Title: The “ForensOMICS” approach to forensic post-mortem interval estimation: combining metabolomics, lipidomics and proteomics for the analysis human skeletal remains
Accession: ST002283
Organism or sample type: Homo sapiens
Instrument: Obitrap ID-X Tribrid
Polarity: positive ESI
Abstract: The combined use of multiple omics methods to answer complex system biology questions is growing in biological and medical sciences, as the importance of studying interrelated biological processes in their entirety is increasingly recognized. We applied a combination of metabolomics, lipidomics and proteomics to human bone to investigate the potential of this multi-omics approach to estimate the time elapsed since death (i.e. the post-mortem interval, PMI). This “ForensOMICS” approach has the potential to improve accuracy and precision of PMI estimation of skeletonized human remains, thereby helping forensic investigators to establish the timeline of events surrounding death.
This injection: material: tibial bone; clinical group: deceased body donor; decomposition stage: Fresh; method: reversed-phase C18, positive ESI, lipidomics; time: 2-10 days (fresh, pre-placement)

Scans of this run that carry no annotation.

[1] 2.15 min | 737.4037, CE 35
m/z (Th): 90.0200,134.9738,143.0436,182.8599,215.1272,263.7283,273.2104,286.8651,300.2528,309.0326,315.7053,536.5341,737.4038
intensity: 2.9,4.5,5.5,5.4,7.1,5.8,5.8,5.8,6.0,5.7,6.1,7.3,100.0

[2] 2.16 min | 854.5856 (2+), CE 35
m/z (Th): 144.2880,173.4560,173.4661,201.2782,280.9714,368.6196,424.1606,560.2921,837.5577,854.5795,932.6161,1081.8932,1206.7350,1476.7845,1530.8209
intensity: 7.8,72.6,48.7,8.5,8.4,8.8,8.9,12.0,31.0,100.0,10.8,12.7,10.4,13.0,10.6

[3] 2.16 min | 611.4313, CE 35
m/z (Th): 133.0863,169.0412,238.2517,312.2970,317.2094,470.7870
intensity: 4.0,4.1,4.4,4.4,100.0,4.1

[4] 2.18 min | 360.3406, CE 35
m/z (Th): 81.8707,186.2226,191.1063,203.0472,245.0400,259.1101,319.2124,324.3627,360.3402
intensity: 6.5,8.8,6.5,12.1,7.4,11.1,20.3,49.1,100.0

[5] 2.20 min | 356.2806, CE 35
m/z (Th): 74.0601,91.0543,121.0649,164.0910,220.1684,227.1285,293.9276
intensity: 100.0,57.0,69.5,41.7,45.6,75.5,47.8

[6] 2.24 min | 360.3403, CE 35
m/z (Th): 64.9675,138.1024,297.7965,302.9529,324.3360,324.3636,342.1833,360.3403
intensity: 5.7,5.9,6.5,6.7,5.5,15.8,9.3,100.0

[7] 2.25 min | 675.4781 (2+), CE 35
m/z (Th): 119.9963,132.3076,133.0862,143.4892,156.8466,169.6789,173.4565,173.4659,177.1127,177.1586,181.2746,211.9280,262.1437,264.2213,271.5111,401.3657,417.0750,617.9417,693.3878,789.2344
intensity: 12.7,10.9,30.4,10.3,12.8,11.4,100.0,63.5,28.4,12.5,13.9,12.9,16.1,18.1,13.2,15.7,15.2,17.7,16.9,19.0

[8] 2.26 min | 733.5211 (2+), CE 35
m/z (Th): 131.0705,133.0859,134.0894,155.0992,173.4595,177.1122,207.3460,219.9532,221.1384,251.6637,283.1766,313.3101,357.3361,432.3576,545.6120,547.3341,548.3377,641.0350,716.5233,725.0012,817.4180,832.3023,1004.6204,1096.7942,1184.8456,1228.8695,1286.9712,1341.0327
intensity: 7.9,100.0,6.3,6.8,58.5,46.1,6.3,6.7,19.0,6.7,9.4,18.4,8.2,6.6,6.4,17.4,15.2,5.7,47.6,7.3,8.5,7.5,10.7,9.3,15.0,16.0,6.9,6.9

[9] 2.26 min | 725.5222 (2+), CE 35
m/z (Th): 125.8329,127.0281,127.4490,133.0860,134.0888,136.6370,147.3404,147.3497,147.3592,147.3692,147.3783,147.3889,173.4579,177.1125,199.0197,221.1393,257.1375,280.1849,283.6628,286.5511,342.3450,345.6945,508.3058,558.8988,727.4724,929.0695
intensity: 9.9,10.2,11.0,79.9,16.0,10.7,14.4,14.7,52.4,25.2,21.9,11.2,100.0,31.8,13.6,14.3,19.1,14.0,12.7,15.6,17.4,16.2,15.0,15.0,20.7,15.7

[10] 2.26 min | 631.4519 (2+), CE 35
m/z (Th): 121.5041,133.0858,134.0902,166.0266,173.4532,173.4625,220.3837,268.2136,494.1036,520.6443,772.9994,1202.6433
intensity: 7.1,18.3,8.2,10.3,19.2,100.0,8.9,11.0,9.6,10.1,10.6,10.4

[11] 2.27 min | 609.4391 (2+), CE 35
m/z (Th): 118.2137,133.0862,143.9378,173.4606,175.2376,177.1121,221.1389,230.4895,261.8880,268.4276,284.4713,325.8066,342.3712,342.9893,535.1018,766.9254
intensity: 5.8,19.0,6.7,100.0,7.4,9.9,9.7,8.2,9.7,7.5,8.5,8.3,8.6,8.2,10.3,10.9

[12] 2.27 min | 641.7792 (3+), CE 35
m/z (Th): 156.1013,163.9790,171.1222,173.4615,177.1122,190.7508,199.1253,210.2682,218.2815,221.1385,225.5942,227.2009,241.2165,261.4690,309.1902,327.2021,335.0196,343.2224,429.2349,438.0385,474.2058,502.2627,519.7977,1049.0525
intensity: 9.9,10.0,10.0,93.2,100.0,11.3,18.6,12.1,12.5,35.4,12.2,25.4,21.0,12.2,13.0,20.7,14.3,23.9,15.8,14.2,13.1,14.6,13.6,16.1

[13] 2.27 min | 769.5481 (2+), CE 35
m/z (Th): 130.9177,133.0859,150.3377,153.2178,155.0064,162.9231,173.4594,175.9081,177.1122,183.9289,188.5273,199.1249,207.6394,221.1383,229.6520,265.1652,341.3430,539.9274,580.0243,639.6173,769.5527,897.6936,1125.8361,1272.5511,1476.8361
intensity: 6.2,77.5,6.0,7.1,6.1,7.3,100.0,6.8,29.4,6.1,8.0,10.1,9.1,25.9,8.0,12.7,14.5,7.8,8.3,7.7,16.8,9.2,10.8,11.2,11.1

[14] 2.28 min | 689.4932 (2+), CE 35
m/z (Th): 121.0361,131.0700,133.0860,134.0895,173.4551,173.4647,177.1123,216.6081,221.1387,259.0597,265.1646,297.4132,302.3554,309.1892,313.3102,343.0897,447.4073,455.9978,493.6751,503.3060,504.3117,546.4921,568.8526,574.2899,672.4971,680.9806,1183.0975,1343.5948
intensity: 7.8,10.6,100.0,14.6,58.4,92.2,61.2,7.5,35.3,7.5,8.5,8.1,8.7,9.3,15.3,8.1,8.7,10.2,8.9,23.7,19.8,7.9,10.4,8.2,41.5,14.5,8.9,8.7

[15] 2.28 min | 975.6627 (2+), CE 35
m/z (Th): 154.7036,157.2931,173.4575,173.4666,182.5073,194.7807,245.0454,246.3256,276.9096,315.7277,384.1751,439.8972,507.6846,539.3293,545.3023,572.9973,1004.6447,1485.9250,1512.0321
intensity: 13.0,13.1,100.0,21.5,14.2,14.7,14.2,19.2,18.0,17.9,17.7,15.9,15.0,16.0,17.5,18.7,18.6,21.4,18.9

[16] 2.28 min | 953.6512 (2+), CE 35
m/z (Th): 161.1180,173.4592,177.1126,191.6035,207.6398,268.7014,271.4339,327.7963,360.7767,368.3899,372.3702,383.5693,428.1823,442.7093,450.1555,451.6521,524.3376,973.3582,978.7443,1362.6432,1574.3328
intensity: 6.1,100.0,9.7,6.6,6.8,7.4,8.0,8.1,8.2,7.8,8.1,8.3,9.0,7.8,7.5,7.2,7.5,10.0,9.4,9.1,8.8

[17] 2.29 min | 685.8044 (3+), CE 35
m/z (Th): 160.4940,168.7197,173.4620,176.3752,177.1128,178.4875,181.7871,185.1807,197.2785,226.5103,230.5115,252.2639,336.2893,378.5840,409.6812,651.7401,709.2612
intensity: 11.2,14.0,100.0,13.5,22.4,13.0,15.7,12.0,13.8,14.4,15.5,16.3,18.1,19.0,16.1,16.7,16.3

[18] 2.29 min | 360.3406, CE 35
m/z (Th): 106.0440,119.0857,184.2061,186.2212,200.2230,266.0493,360.3400
intensity: 9.6,22.3,20.1,11.3,9.5,8.5,100.0

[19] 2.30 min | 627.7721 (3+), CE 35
m/z (Th): 162.1900,163.5730,167.4999,170.9988,173.4568,173.4658,177.1122,178.4393,179.9614,221.1382,280.7063,361.4601,421.3290,556.7780,582.9855,710.5707,953.9921,1377.9159,1574.0609
intensity: 20.1,17.1,17.8,19.3,100.0,39.8,65.6,20.0,19.9,21.5,23.3,27.0,23.0,22.6,25.2,21.3,23.8,28.3,25.3

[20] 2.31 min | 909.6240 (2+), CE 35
m/z (Th): 148.7381,151.7402,169.0808,173.4567,177.1123,179.9128,185.5412,204.9646,205.9203,289.3454,346.4576,490.8527,607.9911,694.8590,769.2963,1151.0417,1382.9330
intensity: 18.6,15.5,18.1,100.0,30.7,20.0,19.1,19.1,19.2,19.0,23.1,21.9,21.8,25.0,29.1,23.7,29.4

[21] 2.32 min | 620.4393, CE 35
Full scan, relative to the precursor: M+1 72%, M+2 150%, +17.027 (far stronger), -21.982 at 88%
m/z (Th): 89.0598,133.0860,210.0458,233.1903,277.2164,289.2399,291.7231,336.2479,384.2321,566.3206,603.4109,620.4423
intensity: 15.9,11.4,5.8,11.1,7.5,5.3,5.6,6.2,6.0,6.9,12.9,100.0

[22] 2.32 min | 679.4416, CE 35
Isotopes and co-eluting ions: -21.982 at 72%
m/z (Th): 128.0877,159.0056,274.9639,305.9005,479.2761,563.3220,679.4410
intensity: 9.0,9.9,10.4,10.1,11.2,10.8,100.0

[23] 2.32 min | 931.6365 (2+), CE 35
m/z (Th): 162.1605,166.5134,173.4536,173.4629,175.3759,177.1124,195.0790,207.7244,242.5635,253.6414,264.3088,267.1522,269.0759,398.9825,1335.9642,1811.5698
intensity: 5.1,7.2,15.8,100.0,7.7,9.9,6.0,6.3,7.5,6.9,6.5,7.0,7.4,9.0,8.1,7.4

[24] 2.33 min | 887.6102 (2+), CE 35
m/z (Th): 155.0985,173.4570,173.4663,177.1123,221.1385,265.1648,266.3432,302.4185,313.3097,331.6814,336.0793,418.5003,958.5737,1717.7356
intensity: 12.9,100.0,36.7,47.6,14.4,13.8,12.0,12.0,20.6,11.8,12.5,14.6,15.0,14.0

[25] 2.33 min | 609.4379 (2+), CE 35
m/z (Th): 121.4021,123.2413,125.1074,127.5880,133.0861,133.7379,147.2813,147.3362,147.3456,147.3562,147.3655,147.3762,147.3856,149.6858,173.4618,176.9321,185.6914,208.1160,230.7166,242.1224,397.8483,427.1754,446.6233,563.0906,780.2149,891.3979,950.7429,1066.6868
intensity: 9.1,9.0,12.2,9.7,23.6,10.1,10.0,13.2,14.7,42.8,23.3,16.2,16.0,11.7,100.0,12.1,13.7,13.1,12.8,13.8,13.2,16.8,13.9,42.6,14.1,14.5,14.4,17.5

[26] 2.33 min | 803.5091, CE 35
m/z (Th): 118.8399,119.1382,119.9435,125.0060,128.8862,135.0635,145.0407,183.8876,192.0398,241.7787,245.2039,261.8977,277.3400,362.8313,507.2728
intensity: 4.1,5.2,4.6,4.2,4.6,4.5,4.4,5.0,5.5,5.9,6.9,6.3,6.7,6.1,100.0

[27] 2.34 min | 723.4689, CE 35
m/z (Th): 85.8850,104.9113,222.8955,438.1628,495.4515,723.4756
intensity: 10.1,9.8,11.1,12.0,11.2,100.0

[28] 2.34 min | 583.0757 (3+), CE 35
m/z (Th): 160.0051,173.4571,173.4660,173.4717,177.1126,184.0742,184.0869,202.0991,211.6069,221.1385,241.2160,255.2319,371.2291,372.1441,399.0413,445.1686,499.5850,567.4097,703.7991,866.5497,1630.5115
intensity: 10.0,100.0,36.5,18.8,60.1,14.8,10.7,11.2,12.1,28.3,16.9,13.1,64.1,13.1,14.2,13.4,13.6,34.8,15.9,16.0,15.9

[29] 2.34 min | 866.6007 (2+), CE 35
m/z (Th): 173.4585,173.4677,177.1125,199.1255,221.1381,313.3111,314.3156,371.2899,413.3199,457.8059,518.3238,724.4317,857.5776,879.5568
intensity: 100.0,20.0,32.7,11.8,21.7,14.6,9.6,9.3,9.4,10.6,10.1,10.5,14.7,10.6

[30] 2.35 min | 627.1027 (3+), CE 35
m/z (Th): 150.9504,173.4603,177.1123,178.7906,219.1006,228.6007,241.2168,276.2824,345.4815,415.2547,445.2875,611.4370,780.5226,780.8600,804.0460,847.1438,1838.8596,1866.9938
intensity: 8.1,100.0,42.0,12.2,10.0,13.4,13.4,11.1,11.5,74.5,13.6,32.4,13.6,11.6,12.9,12.0,12.9,12.8

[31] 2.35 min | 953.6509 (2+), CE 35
m/z (Th): 157.8646,173.4587,204.9452,214.3193,231.5664,246.6181,461.8487,643.4662,1793.4587,1896.2633
intensity: 5.5,100.0,5.4,5.7,5.9,5.8,6.4,6.6,7.3,7.6

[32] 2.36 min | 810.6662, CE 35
m/z (Th): 90.9921,91.1274,190.9563,259.0107,324.3229,326.3786,357.3323,450.7901,484.2312,492.7843,550.3049,651.4521,790.9393
intensity: 4.5,4.1,7.0,8.8,8.2,100.0,7.8,9.1,7.8,7.6,8.6,8.3,8.9

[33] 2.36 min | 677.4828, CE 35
m/z (Th): 184.0736,240.2605,367.9930,443.4735,624.1943,677.4875
intensity: 67.2,25.1,27.1,25.1,26.5,100.0

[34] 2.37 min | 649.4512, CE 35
m/z (Th): 118.9291,119.9295,119.9749,155.1260,161.0659,169.1826,503.9799,526.1927,548.2661,649.4510
intensity: 2.5,2.5,3.5,2.5,3.4,2.6,3.2,2.9,2.6,100.0

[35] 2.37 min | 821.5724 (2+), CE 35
m/z (Th): 157.5540,173.4629,177.1123,178.1153,182.8654,195.2162,199.1255,221.1384,221.6407,229.6516,269.2846,283.1753,307.1743,313.3110,353.2179,357.3383,397.2475,714.1613,813.5598,814.0583,823.0746,964.4741,1230.8735,1361.9440,1390.8661,1421.7793,1450.0165
intensity: 8.6,100.0,95.7,10.0,10.7,9.9,19.6,36.3,13.9,12.8,16.5,18.5,10.7,17.2,15.2,21.7,11.8,12.6,27.1,25.7,18.5,13.7,12.4,12.2,12.8,15.2,14.8

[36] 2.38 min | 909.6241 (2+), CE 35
m/z (Th): 160.5801,173.4576,186.7939,223.8839,231.0144,324.3967,331.0274,332.3014,401.1452,414.9561,712.3781,715.4950,718.0481,1030.1051,1363.9592,1627.7550
intensity: 13.7,100.0,13.5,14.5,14.6,16.9,15.1,14.7,15.6,15.8,19.0,16.6,18.0,17.4,21.7,19.5

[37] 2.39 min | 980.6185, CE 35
m/z (Th): 104.1070,128.0062,133.0854,152.0191,163.1562,184.0735,222.8374,226.2601,317.0446,478.3309,496.3411,637.4778,712.0656
intensity: 30.5,5.4,7.6,8.3,6.8,57.5,9.6,7.8,8.3,9.5,100.0,7.6,9.2

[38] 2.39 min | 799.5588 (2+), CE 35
m/z (Th): 133.0859,173.4550,173.4646,177.1122,199.1259,221.1386,229.6516,243.1513,265.1639,283.1757,309.1908,313.3109,341.7785,353.2177,357.3370,397.2428,791.0460,791.5465,799.5572,1004.6216,1048.6455,1093.6809,1096.8016,1185.8401,1228.8702,1272.8964,1316.9219,1317.9224
intensity: 100.0,20.7,34.6,49.8,10.2,26.9,9.9,8.2,6.9,9.1,10.1,14.7,6.7,9.9,21.9,8.3,6.8,13.2,28.8,8.3,7.5,7.8,6.7,7.9,9.5,9.7,6.8,8.0

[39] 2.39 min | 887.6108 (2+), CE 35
m/z (Th): 147.3437,147.3537,147.3638,147.3743,147.3834,148.5169,163.0724,173.4624,177.1118,178.7645,198.1062,208.3274,221.1389,228.2739,313.3108,383.4712,463.7340,484.6825,511.0087,684.6393,1292.8806,1471.1703,1647.6868
intensity: 20.3,40.4,31.3,24.6,10.9,13.1,11.8,100.0,29.7,10.9,11.3,13.3,17.3,12.2,16.8,13.5,14.2,15.1,15.0,15.4,17.2,17.4,16.7

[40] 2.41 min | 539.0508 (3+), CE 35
m/z (Th): 155.0992,157.7944,169.2785,173.4618,175.0966,177.1122,178.1156,199.1253,210.3290,221.1385,243.1519,265.1648,266.4995,269.9265,313.3107,315.9074,327.2025,333.1071,357.3369,436.2921,508.1627,566.2288,584.3440,709.5567,811.0505,911.6435,1243.8158,1311.0507
intensity: 9.3,9.1,8.3,100.0,10.0,89.1,11.9,30.7,10.7,21.8,14.4,12.0,11.3,11.1,12.7,9.9,14.2,9.8,21.0,10.5,10.6,12.0,11.6,11.2,13.9,12.4,11.0,11.3

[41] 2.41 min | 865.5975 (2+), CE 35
m/z (Th): 142.1239,147.3348,147.3445,147.3536,147.3646,147.3734,147.4374,158.7824,173.4606,177.1125,209.0864,216.8568,234.1798,241.0136,254.1157,334.2613,399.0187,459.2488,485.2626,518.3231,630.3923,635.6929,767.4724,776.1481,1035.8683,1075.1913,1248.1055,1530.5245
intensity: 11.1,15.8,21.3,40.8,27.8,24.1,11.9,11.9,100.0,48.7,11.5,13.6,14.2,14.3,13.1,12.6,12.6,56.4,19.9,85.7,13.2,15.7,18.7,15.6,15.3,14.8,17.5,14.1

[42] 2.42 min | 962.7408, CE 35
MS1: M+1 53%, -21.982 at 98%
m/z (Th): 644.4644,661.4704,662.4730
intensity: 5.6,42.4,100.0

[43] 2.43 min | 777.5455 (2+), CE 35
m/z (Th): 133.0860,147.3438,147.3526,147.3637,147.3719,147.3830,153.1789,159.1502,166.9593,173.4596,177.1122,221.1389,231.6086,313.3101,375.6386,397.2406,397.2697,414.6782,497.3852,590.1196,729.2023,1121.7397,1165.6218
intensity: 100.0,11.5,31.2,33.9,12.7,8.1,12.2,9.0,10.2,85.4,42.6,29.8,12.1,17.6,12.7,14.2,14.7,13.6,12.0,13.5,12.3,14.4,15.7

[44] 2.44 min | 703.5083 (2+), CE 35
m/z (Th): 133.0863,137.9775,146.1850,155.1238,173.4604,177.1124,184.0732,213.9460,217.1365,500.6545,705.5065,710.8008,719.4577,1008.8105,1207.6979,1358.0939
intensity: 11.9,5.4,5.3,5.9,96.9,8.8,11.2,6.4,7.5,7.7,100.0,8.7,7.7,7.5,7.9,8.9

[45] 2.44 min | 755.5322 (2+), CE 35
m/z (Th): 128.4777,133.0860,134.0891,142.1271,144.9786,157.1068,173.4550,173.4646,177.1121,474.3445,1048.6670
intensity: 11.7,100.0,20.1,14.2,12.6,18.8,65.4,96.9,47.2,20.0,19.7

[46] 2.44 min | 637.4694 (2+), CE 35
m/z (Th): 173.4594,321.2104,339.2213,357.2319,639.4290,639.4872
intensity: 4.7,53.4,91.1,46.7,4.6,100.0

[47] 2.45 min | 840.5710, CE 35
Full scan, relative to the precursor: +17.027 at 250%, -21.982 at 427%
m/z (Th): 104.1069,104.1105,122.1261,146.9820,158.1060,437.2044,449.0107,459.2497,518.3232,685.1226,748.0346,840.5698
intensity: 14.3,3.3,4.1,9.4,5.8,7.8,5.7,24.0,42.5,6.1,5.8,100.0

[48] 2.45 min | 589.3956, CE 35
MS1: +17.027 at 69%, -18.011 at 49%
m/z (Th): 415.1214,589.3916
intensity: 4.8,100.0

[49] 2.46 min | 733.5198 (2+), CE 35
m/z (Th): 133.0860,147.3604,155.0993,161.1175,173.4616,175.0967,177.1124,199.1256,221.1387,243.1519,265.1653,283.1755,309.1910,313.3104,327.2024,353.2169,357.3374,725.0076,725.5080,828.5195,916.5679,1004.6177,1005.6207,1140.8169,1185.8470,1228.8701,1229.8696,1273.9015
intensity: 100.0,8.2,7.3,5.3,21.4,5.5,47.3,15.0,28.0,7.4,7.5,8.5,7.7,17.1,5.5,8.1,11.1,9.7,12.1,7.5,6.3,6.0,5.7,5.3,10.5,8.5,6.2,8.0

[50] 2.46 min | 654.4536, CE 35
m/z (Th): 81.0788,115.1516,143.1079,251.0722,252.0809,332.9621,334.1595,336.1760,394.1674,402.4453,409.9121,424.6532,581.2440,596.4934,603.2289,637.3074
intensity: 13.5,12.7,11.7,13.3,15.3,13.5,24.1,100.0,11.9,13.3,12.9,13.1,19.7,13.4,14.8,25.6

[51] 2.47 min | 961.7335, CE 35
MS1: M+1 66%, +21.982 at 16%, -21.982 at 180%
m/z (Th): 661.4703,662.4731,680.4677
intensity: 52.4,100.0,4.2
